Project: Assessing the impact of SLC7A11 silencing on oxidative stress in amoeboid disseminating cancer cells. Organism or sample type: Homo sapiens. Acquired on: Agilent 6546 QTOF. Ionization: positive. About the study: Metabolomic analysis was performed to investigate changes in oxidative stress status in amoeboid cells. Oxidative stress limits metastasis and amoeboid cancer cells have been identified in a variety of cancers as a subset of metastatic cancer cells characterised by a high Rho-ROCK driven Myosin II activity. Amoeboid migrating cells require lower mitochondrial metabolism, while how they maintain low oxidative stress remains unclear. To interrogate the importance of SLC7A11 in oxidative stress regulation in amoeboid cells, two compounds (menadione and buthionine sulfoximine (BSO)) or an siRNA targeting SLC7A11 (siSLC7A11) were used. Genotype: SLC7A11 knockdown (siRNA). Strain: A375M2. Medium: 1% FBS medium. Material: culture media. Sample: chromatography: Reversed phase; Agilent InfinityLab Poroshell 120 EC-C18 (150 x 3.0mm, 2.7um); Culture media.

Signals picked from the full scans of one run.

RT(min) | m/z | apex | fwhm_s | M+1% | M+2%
0.94 | 218.938 | 7.7e4 | 36 | - | -
0.97 | 376.891 | 6.8e4 | 35 | - | -
0.99 | 246.933 | 6.7e4 | 32 | - | -
1.79 | 176.970 | 6.7e5 | 48 | 2 | -
1.86 | 550.874 | 6.2e4 | 57 | - | -
1.87 | 352.933 | 1.0e5 | 45 | - | -
1.87 | 374.910 | 1.0e5 | 71 | - | -
1.89 | 158.960 | 7.0e5 | 57 | - | -
1.89 | 140.949 | 8.9e4 | 61 | - | -
1.99 | 198.952 | 2.5e5 | 69 | 2 | -
2.17 | 566.843 | 1.4e5 | 71 | 6 | -
2.47 | 390.880 | 2.1e5 | 78 | - | -
2.69 | 196.906 | 3.5e5 | 6 | 1 | 1
2.69 | 428.827 | 1.2e5 | 4 | - | -
2.69 | 180.929 | 5.0e4 | 8 | 16 | 20
2.71 | 118.920 | 3.1e5 | 7 | - | -
2.71 | 116.940 | 1.1e5 | 8 | - | -
2.71 | 102.925 | 1.0e5 | 8 | - | -
2.71 | 117.930 | 5.5e4 | 7 | - | -
2.72 | 298.869 | 1.4e5 | 12 | - | -
2.72 | 252.864 | 6.6e4 | 8 | - | -
2.74 | 282.891 | 6.3e4 | 13 | 19 | 19
2.74 | 174.877 | 5.2e4 | 10 | - | -
2.81 | 140.916 | 1.6e5 | 11 | 2 | 2
2.82 | 214.916 | 4.9e5 | 15 | 4 | 2
2.82 | 198.939 | 2.2e5 | 10 | 18 | 18
2.84 | 263.145 | 1.4e5 | 11 | 10 | 2
2.84 | 221.123 | 5.1e4 | 11 | 12 | -
2.86 | 182.961 | 7.1e4 | 9 | - | -
2.91 | 220.873 | 5.5e4 | 4 | - | -
2.94 | 164.919 | 5.6e4 | 5 | - | -
3.01 | 600.280 | 9.5e4 | 4 | 25 | -
3.02 | 191.076 | 1.7e5 | 4 | - | -
3.17 | 191.039 | 5.5e4 | 5 | 7 | -
3.26 | 203.051 | 3.0e5 | 12 | 9 | 2
3.29 | 104.106 | 1.9e5 | 8 | 7 | -
3.32 | 144.047 | 1.1e5 | 6 | 8 | 5
3.32 | 365.103 | 6.6e4 | 8 | 17 | 5
3.34 | 122.070 | 2.7e5 | 5 | 7 | -
3.34 | 118.086 | 1.0e5 | 14 | 6 | -
3.39 | 114.065 | 1.0e5 | 7 | 6 | -
3.41 | 452.078 | 5.9e4 | 5 | 15 | 13
3.42 | 132.076 | 6.8e4 | 6 | 4 | -
3.46 | 203.149 | 8.7e4 | 5 | 12 | -
3.47 | 146.117 | 9.4e4 | 5 | 9 | -
3.47 | 141.065 | 5.3e4 | 5 | 9 | -
3.49 | 144.101 | 1.1e5 | 4 | - | -
3.51 | 110.071 | 5.7e4 | 4 | - | -
3.52 | 569.181 | 1.4e5 | 4 | 21 | 7
3.52 | 362.194 | 1.4e5 | 4 | 16 | 3
3.52 | 130.085 | 1.1e5 | 5 | 6 | -
3.52 | 490.122 | 1.0e5 | 6 | 16 | 11
3.54 | 272.159 | 4.1e5 | 8 | 15 | 2
3.54 | 210.130 | 6.9e4 | 10 | - | -
3.59 | 619.164 | 1.1e6 | 8 | 23 | 12
3.59 | 209.127 | 5.0e5 | 10 | - | -
3.59 | 1237.319 | 7.4e4 | 7 | 57 | 29
3.59 | 618.162 | 5.9e4 | 8 | - | -
3.61 | 134.059 | 2.8e5 | 6 | 9 | -
3.61 | 124.075 | 1.3e5 | 6 | 7 | -
3.61 | 601.153 | 8.2e4 | 9 | 23 | 16
3.62 | 641.145 | 5.3e5 | 11 | 21 | 12
3.62 | 152.070 | 3.0e5 | 6 | 10 | 1
3.64 | 657.112 | 5.1e4 | 27 | 23 | 16
3.67 | 300.165 | 1.0e6 | 10 | 14 | 2
3.67 | 195.112 | 1.9e5 | 10 | 14 | -
3.67 | 663.126 | 1.2e5 | 12 | 24 | 15
3.67 | 241.117 | 5.7e4 | 8 | 15 | -
3.69 | 685.108 | 7.9e4 | 12 | 23 | 13
3.77 | 203.051 | 6.4e4 | 13 | 7 | -
4.11 | 272.159 | 1.0e6 | 6 | 14 | 2
4.11 | 619.164 | 5.6e5 | 5 | 22 | 12
4.11 | 123.055 | 3.0e5 | 5 | 9 | -
4.11 | 294.141 | 1.1e5 | 6 | 14 | 2
4.11 | 130.085 | 8.9e4 | 5 | 8 | -
4.11 | 281.123 | 5.1e4 | 6 | 15 | -
4.12 | 209.127 | 1.2e6 | 6 | 13 | 1
4.12 | 255.133 | 9.6e4 | 6 | 16 | -
4.12 | 226.154 | 9.6e4 | 6 | 14 | -
4.14 | 133.031 | 8.8e4 | 5 | 7 | 7
4.14 | 104.052 | 6.6e4 | 5 | 10 | 8
4.14 | 123.067 | 5.2e4 | 7 | - | -
4.16 | 152.070 | 1.6e6 | 5 | 9 | 1
4.16 | 134.059 | 1.1e6 | 5 | 10 | 1
4.16 | 124.075 | 4.7e5 | 5 | 8 | -
4.16 | 170.080 | 1.4e5 | 5 | 11 | -
4.16 | 314.206 | 1.3e5 | 6 | 18 | -
4.16 | 106.064 | 1.2e5 | 5 | - | -
4.16 | 102.054 | 5.1e4 | 10 | 7 | 14
4.17 | 130.049 | 4.2e5 | 4 | 6 | -
4.19 | 300.165 | 1.0e7 | 6 | 15 | 2
4.19 | 195.112 | 1.5e6 | 6 | 11 | 1
4.19 | 241.117 | 4.1e5 | 6 | 13 | 2
4.19 | 130.097 | 2.4e5 | 6 | 7 | -
4.19 | 283.138 | 1.4e5 | 7 | 13 | -
4.19 | 426.080 | 1.1e5 | 5 | 17 | -
4.19 | 297.038 | 1.1e5 | 5 | 14 | -
4.19 | 237.133 | 9.7e4 | 6 | 14 | -
4.19 | 197.127 | 8.8e4 | 6 | 15 | -
4.19 | 256.175 | 6.4e4 | 6 | 14 | -
4.19 | 258.143 | 6.4e4 | 7 | 13 | -
4.19 | 158.091 | 6.1e4 | 6 | 9 | -
4.19 | 174.013 | 5.4e4 | 5 | - | -
4.21 | 322.147 | 1.5e5 | 6 | 19 | 3
4.21 | 167.996 | 6.1e4 | 6 | 7 | -
4.21 | 368.074 | 5.9e4 | 5 | 14 | -
4.21 | 344.128 | 5.2e4 | 6 | 17 | -
4.22 | 155.081 | 1.4e6 | 7 | 8 | 10
4.22 | 201.086 | 8.7e4 | 8 | 10 | -
4.24 | 126.054 | 9.0e5 | 8 | 7 | 1
4.24 | 113.070 | 2.2e5 | 8 | 7 | 12
4.24 | 245.049 | 1.2e5 | 8 | 11 | 3
4.24 | 439.111 | 7.2e4 | 5 | 19 | -
4.26 | 239.032 | 5.3e4 | 8 | - | -
4.56 | 185.091 | 3.4e5 | 27 | 10 | 3
4.57 | 275.060 | 5.2e4 | 28 | 12 | -
4.59 | 103.053 | 7.9e4 | 27 | - | -
4.61 | 253.078 | 6.8e4 | 24 | 13 | -
4.61 | 120.052 | 5.7e4 | 26 | - | -
4.62 | 165.054 | 3.0e5 | 24 | - | -
4.62 | 182.080 | 1.6e5 | 24 | 13 | 2
4.62 | 118.064 | 8.8e4 | 26 | - | -
4.62 | 137.059 | 5.4e4 | 26 | - | -
4.64 | 136.075 | 1.6e6 | 27 | 9 | -
4.64 | 123.043 | 1.0e6 | 25 | 8 | -
4.64 | 147.043 | 1.8e5 | 25 | 12 | -
4.64 | 121.064 | 1.3e5 | 25 | - | -
4.64 | 107.048 | 1.0e5 | 27 | - | -
4.64 | 105.044 | 8.8e4 | 27 | 8 | -
4.66 | 119.048 | 6.1e5 | 24 | - | -
4.66 | 204.062 | 6.5e4 | 22 | 15 | -
4.67 | 109.064 | 6.7e4 | 25 | - | -
4.77 | 226.044 | 7.0e4 | 28 | 13 | -
4.77 | 128.985 | 6.9e4 | 13 | 4 | -
4.79 | 150.054 | 5.9e4 | 5 | 12 | -
4.82 | 272.159 | 7.8e5 | 6 | 14 | 2
4.82 | 209.127 | 7.7e5 | 6 | 12 | 1
4.82 | 294.140 | 9.3e4 | 7 | 15 | -
4.82 | 255.132 | 8.5e4 | 7 | 16 | -
4.82 | 226.153 | 7.1e4 | 7 | 15 | -
4.92 | 206.051 | 2.1e5 | 14 | 8 | 6
4.92 | 252.056 | 2.0e5 | 13 | 8 | 6
4.92 | 100.021 | 1.6e5 | 14 | 5 | 6
4.92 | 123.054 | 1.4e5 | 12 | 8 | -
4.92 | 274.038 | 1.2e5 | 12 | 9 | 6
4.92 | 165.025 | 6.6e4 | 13 | 5 | 6
4.92 | 118.016 | 5.6e4 | 14 | - | -
4.94 | 146.026 | 1.5e5 | 14 | - | -
4.94 | 230.048 | 5.9e4 | 13 | 11 | 6
5.11 | 328.098 | 5.7e4 | 15 | - | -
5.17 | 169.096 | 1.4e5 | 23 | 11 | -
5.31 | 423.006 | 6.1e4 | 10 | 16 | 8
5.32 | 215.015 | 7.9e4 | 9 | 8 | 2
5.49 | 155.081 | 3.0e5 | 15 | 11 | 11
5.49 | 113.070 | 5.0e4 | 16 | 8 | 9
5.52 | 126.054 | 4.7e5 | 37 | 7 | 1
5.66 | 156.064 | 2.3e5 | 37 | 9 | 1
5.67 | 256.099 | 1.3e5 | 37 | 16 | -
5.69 | 209.091 | 1.6e6 | 38 | 12 | 1
5.69 | 181.096 | 2.7e5 | 37 | 12 | -
5.69 | 565.218 | 7.2e4 | 32 | 31 | -
5.69 | 439.111 | 6.6e4 | 11 | 20 | 6
5.69 | 310.072 | 5.8e4 | 38 | 17 | -
5.69 | 277.078 | 5.1e4 | 37 | 17 | -
5.71 | 130.049 | 6.4e5 | 23 | 6 | 1
5.71 | 260.195 | 5.5e4 | 12 | 18 | -
5.72 | 294.104 | 2.7e6 | 36 | 14 | 2
5.72 | 255.096 | 9.6e5 | 37 | - | -
5.72 | 272.123 | 6.5e5 | 29 | 13 | -
5.72 | 110.059 | 7.8e4 | 39 | - | -
5.72 | 486.032 | 7.1e4 | 33 | 18 | -
5.72 | 209.124 | 6.1e4 | 31 | - | -
5.72 | 314.205 | 5.5e4 | 12 | 20 | -
5.74 | 226.117 | 3.6e5 | 34 | 14 | 2
5.74 | 581.184 | 6.1e4 | 26 | 29 | -
5.74 | 227.101 | 6.1e4 | 38 | - | -
5.76 | 152.070 | 2.4e5 | 19 | 10 | 1
5.76 | 138.065 | 1.0e5 | 55 | - | -
5.76 | 170.080 | 6.4e4 | 19 | - | -
5.76 | 171.112 | 5.5e4 | 56 | 9 | -
5.77 | 124.075 | 5.0e4 | 18 | 9 | -
5.79 | 134.059 | 1.2e5 | 18 | 12 | -
5.84 | 198.086 | 1.9e5 | 27 | - | -
5.84 | 316.086 | 1.3e5 | 38 | 14 | 4
6.01 | 132.101 | 1.4e5 | 34 | - | -
6.01 | 301.141 | 5.0e4 | 21 | - | -
6.09 | 346.010 | 7.4e4 | 28 | 13 | -
6.14 | 185.091 | 1.2e5 | 16 | 11 | 3
6.39 | 118.920 | 5.6e4 | 27 | - | -
6.41 | 196.906 | 9.2e4 | 30 | 2 | -
6.44 | 211.106 | 1.4e5 | 19 | 14 | -
6.44 | 214.917 | 1.3e5 | 32 | - | -
6.44 | 158.960 | 5.1e4 | 26 | - | -
6.46 | 257.111 | 5.5e4 | 19 | 15 | -
6.51 | 169.096 | 6.6e4 | 16 | 13 | -
6.56 | 241.117 | 6.0e4 | 21 | 14 | -
6.58 | 300.165 | 2.0e6 | 22 | 15 | 2
6.58 | 195.111 | 2.4e5 | 21 | 12 | 2
6.63 | 303.104 | 1.5e5 | 10 | 17 | 2
6.63 | 346.010 | 6.0e4 | 8 | 12 | -
6.64 | 281.123 | 2.0e6 | 17 | 15 | 2
6.64 | 235.117 | 1.5e6 | 21 | 12 | -
6.64 | 109.063 | 1.5e5 | 21 | - | -
6.64 | 110.070 | 1.3e5 | 23 | 7 | -
6.64 | 162.065 | 5.1e4 | 16 | 10 | -
6.66 | 601.152 | 2.4e5 | 6 | 24 | 10
6.66 | 679.187 | 5.3e4 | 4 | 23 | -
6.69 | 619.163 | 2.0e6 | 6 | 21 | 12
6.69 | 490.121 | 1.1e5 | 6 | 16 | 10
6.69 | 618.162 | 9.7e4 | 7 | - | -
6.69 | 541.127 | 6.4e4 | 7 | 21 | 13
6.69 | 361.079 | 5.8e4 | 6 | 11 | 8
6.71 | 1237.318 | 1.6e5 | 5 | 48 | 29
6.73 | 252.056 | 8.8e4 | 9 | 9 | 5
6.74 | 641.144 | 4.0e5 | 9 | 20 | 12
6.74 | 657.110 | 7.7e4 | 9 | 23 | 15
6.79 | 136.075 | 6.7e5 | 5 | 9 | -
6.79 | 123.043 | 4.2e5 | 5 | 8 | -
6.79 | 119.048 | 2.2e5 | 5 | 11 | -
6.79 | 165.053 | 1.5e5 | 5 | 10 | -
6.79 | 182.080 | 1.0e5 | 5 | 11 | -
6.79 | 147.043 | 7.9e4 | 5 | 13 | -
6.79 | 346.011 | 5.4e4 | 18 | - | -
6.79 | 121.064 | 5.3e4 | 5 | - | -
6.86 | 209.091 | 1.6e6 | 7 | 11 | -
6.86 | 255.096 | 8.3e5 | 7 | 13 | -
6.86 | 272.122 | 5.0e5 | 7 | 13 | 2
6.86 | 130.049 | 4.6e5 | 7 | 6 | 1
6.86 | 126.054 | 4.6e5 | 7 | 8 | 1
6.86 | 226.117 | 3.2e5 | 7 | 14 | 2
6.86 | 156.064 | 2.4e5 | 6 | 10 | -
6.86 | 110.059 | 8.3e4 | 7 | 11 | -
6.86 | 565.218 | 6.8e4 | 6 | 28 | 8
6.86 | 486.032 | 6.7e4 | 7 | 18 | 4
6.86 | 581.184 | 6.2e4 | 5 | 29 | 9
6.88 | 294.104 | 2.7e6 | 8 | 14 | 2
6.89 | 316.086 | 9.8e4 | 8 | 13 | -
6.93 | 314.180 | 5.9e4 | 8 | 21 | -
6.96 | 138.065 | 2.1e5 | 5 | 7 | -
6.96 | 198.086 | 1.2e5 | 5 | 12 | -
6.96 | 279.093 | 8.9e4 | 8 | 17 | 6
6.98 | 211.106 | 2.2e5 | 13 | 12 | 2
6.98 | 257.111 | 7.8e4 | 13 | 14 | -
6.99 | 303.104 | 1.4e5 | 7 | 16 | -
6.99 | 156.075 | 1.0e5 | 8 | 8 | 6
7.01 | 281.123 | 2.3e6 | 6 | 15 | 2
7.01 | 235.117 | 2.0e6 | 6 | 13 | -
7.01 | 109.063 | 2.0e5 | 6 | - | -
7.01 | 110.070 | 1.9e5 | 7 | 7 | -
7.01 | 162.065 | 6.8e4 | 7 | 8 | -
7.04 | 206.051 | 2.1e5 | 6 | 8 | 6
7.04 | 252.056 | 1.8e5 | 6 | 9 | 6
7.04 | 100.021 | 1.5e5 | 6 | 5 | 6
7.04 | 146.026 | 1.5e5 | 6 | 8 | 6
7.04 | 165.025 | 6.2e4 | 6 | 5 | 5
7.04 | 118.016 | 5.2e4 | 6 | - | -
7.06 | 295.138 | 1.2e6 | 6 | 15 | 2
7.06 | 249.133 | 5.2e5 | 5 | 14 | -
7.06 | 274.038 | 7.2e4 | 7 | 9 | -
7.06 | 123.078 | 5.1e4 | 5 | - | -
7.08 | 245.112 | 5.5e5 | 8 | 12 | 2
7.09 | 267.093 | 7.5e5 | 7 | 11 | 2
7.09 | 218.137 | 2.6e5 | 7 | 12 | 2
7.09 | 132.101 | 1.2e5 | 26 | - | -
7.09 | 289.075 | 7.9e4 | 8 | 13 | -
7.09 | 198.952 | 6.1e4 | 27 | - | -
7.09 | 159.064 | 5.2e4 | 7 | - | -
7.13 | 295.088 | 6.1e4 | 8 | 13 | -
7.16 | 247.073 | 8.2e5 | 6 | - | -
7.16 | 241.117 | 8.1e5 | 8 | 12 | 2
7.16 | 255.095 | 5.9e4 | 10 | 17 | -
7.16 | 167.080 | 5.7e4 | 16 | 8 | -
7.18 | 195.112 | 4.2e6 | 17 | 12 | 1
7.18 | 285.080 | 5.4e4 | 16 | 14 | -
7.19 | 299.119 | 1.9e5 | 6 | 15 | 2
7.21 | 328.196 | 4.5e5 | 6 | 18 | 3
7.21 | 615.168 | 7.7e4 | 7 | 26 | 15
7.24 | 694.227 | 1.4e5 | 6 | 30 | 11
7.28 | 199.106 | 1.4e6 | 18 | 10 | -
7.28 | 181.096 | 8.6e5 | 6 | 9 | -
7.28 | 100.075 | 4.3e5 | 18 | 6 | -
7.28 | 227.101 | 2.3e5 | 19 | 13 | -
7.28 | 171.112 | 2.1e5 | 18 | 11 | -
7.28 | 183.111 | 8.0e4 | 7 | 14 | -
7.28 | 459.021 | 7.3e4 | 20 | 17 | 8
7.29 | 294.104 | 5.4e4 | 6 | 12 | -
7.31 | 206.051 | 1.3e5 | 5 | 7 | 4
7.31 | 100.021 | 9.4e4 | 5 | - | -
7.31 | 146.026 | 8.6e4 | 5 | 7 | -
7.31 | 252.056 | 8.2e4 | 5 | 7 | -
7.31 | 313.081 | 6.6e4 | 12 | 16 | 7
7.34 | 263.098 | 2.4e6 | 17 | 13 | 2
7.36 | 247.073 | 9.5e5 | 8 | 11 | 5
7.36 | 158.026 | 6.7e5 | 8 | 7 | 5
7.36 | 126.054 | 4.1e5 | 19 | 11 | 1
7.36 | 184.041 | 3.0e5 | 9 | 9 | 5
7.36 | 202.052 | 2.6e5 | 8 | 9 | 7
7.38 | 230.047 | 1.6e6 | 8 | 11 | 5
7.38 | 113.005 | 2.9e5 | 7 | 6 | 5
7.38 | 269.055 | 1.5e5 | 9 | - | -
7.38 | 128.070 | 1.3e5 | 19 | 8 | -
7.38 | 295.088 | 9.4e4 | 6 | 15 | -
7.38 | 202.071 | 7.5e4 | 8 | - | -
7.38 | 460.982 | 6.2e4 | 12 | 15 | 8
7.38 | 204.038 | 5.8e4 | 11 | 7 | -
7.38 | 285.020 | 5.2e4 | 12 | 15 | 6
7.39 | 355.167 | 6.8e4 | 12 | 17 | -
7.41 | 376.145 | 8.7e5 | 10 | 17 | 3
7.41 | 322.135 | 2.7e5 | 5 | 16 | -
7.44 | 354.164 | 3.4e5 | 11 | - | -
7.44 | 209.127 | 9.7e4 | 5 | 13 | -
7.44 | 196.906 | 7.3e4 | 20 | - | -
7.46 | 214.917 | 1.0e5 | 21 | - | -
7.46 | 118.920 | 5.0e4 | 8 | - | -
7.48 | 257.055 | 1.1e5 | 6 | 9 | 5
7.48 | 804.234 | 7.1e4 | 8 | 33 | 19
7.48 | 265.127 | 5.8e4 | 9 | - | -
7.49 | 160.074 | 4.6e5 | 7 | 12 | -
7.49 | 328.098 | 3.7e5 | 4 | 16 | 3
7.51 | 487.241 | 1.0e6 | 12 | 22 | 4
7.51 | 130.064 | 8.6e4 | 4 | - | -
7.53 | 329.079 | 2.9e5 | 5 | 13 | 5
7.53 | 300.153 | 7.5e4 | 5 | 16 | -
7.54 | 307.098 | 2.6e6 | 5 | 12 | 5
7.54 | 201.068 | 1.6e6 | 9 | 9 | 4
7.54 | 290.071 | 7.2e5 | 6 | 11 | 5
7.54 | 212.036 | 3.8e5 | 7 | - | -
7.54 | 613.188 | 9.7e4 | 5 | 26 | -
7.54 | 186.057 | 6.7e4 | 10 | 11 | -
7.54 | 306.096 | 6.7e4 | 5 | - | -
7.58 | 372.608 | 1.4e5 | 14 | 28 | -
7.58 | 200.090 | 6.2e4 | 12 | - | -
7.58 | 142.031 | 5.2e4 | 14 | - | -
7.59 | 615.167 | 1.6e5 | 13 | 24 | 13
7.59 | 278.569 | 1.3e5 | 13 | 26 | -
7.59 | 666.174 | 8.4e4 | 12 | 28 | 14
7.59 | 143.080 | 5.3e4 | 13 | - | -
7.61 | 744.210 | 4.4e6 | 12 | 29 | 13
7.61 | 743.208 | 2.4e5 | 11 | - | -
7.61 | 209.090 | 2.3e5 | 13 | 13 | -
7.61 | 130.049 | 2.2e5 | 14 | 6 | -
7.61 | 490.121 | 1.8e5 | 13 | 19 | 12
7.61 | 255.096 | 1.6e5 | 14 | 18 | -
7.61 | 361.079 | 1.4e5 | 12 | 11 | 11
7.61 | 1487.410 | 1.2e5 | 10 | 64 | 41
7.61 | 427.089 | 8.1e4 | 13 | - | -
7.61 | 436.139 | 7.1e4 | 13 | - | -
7.61 | 311.092 | 6.7e4 | 13 | 16 | -
7.61 | 745.267 | 5.7e4 | 10 | 55 | -
7.61 | 412.085 | 5.5e4 | 12 | - | -
7.61 | 246.045 | 5.4e4 | 13 | - | -
7.61 | 238.022 | 5.3e4 | 12 | 10 | 11
7.63 | 182.051 | 6.3e4 | 13 | - | -
7.64 | 726.199 | 2.3e5 | 10 | 30 | 14
7.64 | 180.035 | 7.1e4 | 14 | 5 | -
7.64 | 248.061 | 6.2e4 | 13 | - | -
7.66 | 397.206 | 4.7e6 | 8 | 22 | 3
7.66 | 209.127 | 1.4e6 | 8 | 12 | 1
7.66 | 255.132 | 9.4e4 | 8 | 13 | -
7.66 | 351.200 | 5.6e4 | 8 | 18 | -
7.69 | 766.190 | 2.3e5 | 15 | 30 | 17
7.69 | 782.156 | 7.8e4 | 15 | 33 | 17
7.71 | 391.581 | 7.2e4 | 8 | 30 | -
7.73 | 195.111 | 3.6e6 | 10 | 12 | 1
7.73 | 241.116 | 4.5e5 | 9 | 14 | 2
7.73 | 419.187 | 2.3e5 | 6 | 26 | 4
7.73 | 142.085 | 5.8e4 | 9 | 14 | -
7.73 | 213.122 | 5.6e4 | 9 | 14 | -
7.74 | 263.098 | 7.9e5 | 6 | 13 | 2
7.74 | 555.142 | 4.0e5 | 4 | 24 | 11
7.74 | 196.906 | 7.2e4 | 6 | - | -
7.74 | 577.124 | 6.5e4 | 5 | 25 | -
7.76 | 264.143 | 2.0e5 | 5 | 16 | -
7.76 | 214.916 | 9.0e4 | 6 | - | -
7.79 | 328.098 | 1.8e5 | 9 | - | -
7.83 | 329.080 | 2.5e6 | 9 | 12 | 5
7.83 | 307.098 | 1.4e6 | 8 | 11 | 5
7.83 | 201.068 | 8.3e5 | 9 | 10 | 5
7.83 | 290.071 | 4.7e5 | 8 | 13 | 5
7.83 | 158.026 | 2.9e5 | 9 | - | -
7.83 | 212.036 | 2.2e5 | 8 | 13 | 5
7.83 | 113.004 | 1.0e5 | 8 | 7 | -
7.83 | 351.061 | 9.3e4 | 9 | 12 | 6
7.83 | 345.051 | 8.2e4 | 9 | 12 | 15
7.83 | 635.169 | 6.3e4 | 7 | 29 | 16
7.83 | 328.078 | 6.2e4 | 8 | - | -
7.83 | 186.057 | 5.8e4 | 8 | 12 | 10
7.83 | 128.069 | 5.2e4 | 9 | 12 | -
7.83 | 510.122 | 5.0e4 | 9 | 22 | -
7.83 | 521.007 | 5.0e4 | 9 | 14 | 9
7.86 | 120.104 | 5.2e5 | 12 | - | -
7.88 | 468.165 | 2.9e5 | 9 | 20 | 7
7.89 | 490.147 | 1.7e5 | 7 | 20 | 7
7.89 | 555.142 | 1.7e5 | 9 | 27 | 14
7.89 | 577.123 | 5.8e4 | 8 | 26 | 16
7.89 | 149.058 | 5.0e4 | 13 | - | -
7.91 | 120.080 | 1.1e7 | 13 | 11 | -
7.91 | 103.053 | 4.2e6 | 13 | 9 | -
7.91 | 105.044 | 6.7e5 | 13 | - | -
7.91 | 107.048 | 6.5e5 | 13 | 8 | -
